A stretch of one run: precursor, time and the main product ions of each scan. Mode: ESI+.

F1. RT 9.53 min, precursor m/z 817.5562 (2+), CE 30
184.073 100
185.077 6
384.927 2
504.344 3
524.315 5
525.319 4
645.481 5
646.490 5
647.497 4
770.483 3
819.559 2
829.552 3

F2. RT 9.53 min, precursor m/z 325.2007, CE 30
83.576 79
84.361 82
110.202 66
157.164 74
188.451 86
208.141 95
319.530 100

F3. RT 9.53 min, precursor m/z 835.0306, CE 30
125.000 9
184.073 100
185.077 18
186.076 9
207.002 5
326.315 5
504.346 18
523.242 7
524.314 20
525.317 7
739.439 6

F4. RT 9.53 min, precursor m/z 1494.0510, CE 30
184.073 100
194.926 5
461.017 6
806.564 10
931.406 5

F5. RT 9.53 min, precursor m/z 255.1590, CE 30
51.327 85
95.086 100
98.808 89
236.042 76
239.996 85

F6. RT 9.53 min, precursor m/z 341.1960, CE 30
69.721 100
74.555 91
123.081 99
159.007 86
269.545 94

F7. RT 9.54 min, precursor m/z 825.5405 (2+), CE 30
179.250 19
184.073 32
220.191 22
246.815 18
254.026 17
254.333 20
319.010 19
341.179 25
445.495 20
504.342 100
524.314 90
670.122 19
844.525 26
845.517 26

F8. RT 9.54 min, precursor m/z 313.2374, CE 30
58.685 81
79.685 76
92.883 100
95.238 91
257.175 77
298.751 86

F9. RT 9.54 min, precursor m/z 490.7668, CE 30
64.328 91
88.112 92
101.541 97
114.978 87
143.206 100

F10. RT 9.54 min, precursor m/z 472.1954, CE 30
77.453 76
80.050 89
81.657 87
92.804 92
101.310 82
103.901 83
142.292 90
153.257 100

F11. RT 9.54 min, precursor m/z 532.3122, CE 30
63.259 96
106.648 92
221.516 90
350.447 100

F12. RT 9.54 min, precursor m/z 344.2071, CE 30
157.933 91
216.037 100

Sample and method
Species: Caenorhabditis elegans
Instrument: Thermo Orbitrap ID-X Tribrid
Sample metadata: genotype: osm-8(dr170) ptr-23(dr180) double mutant; medium: NGM plates with OP50, 51 mM NaCl; material: whole worms (day 1 adults); method: positive mode lipidomics, C18; time: day 1 adult; chromatography: Reversed phase; Thermo Accucore Vanquish C18+ UHPLC (100 x 2.1mm, 1.5um)
Study: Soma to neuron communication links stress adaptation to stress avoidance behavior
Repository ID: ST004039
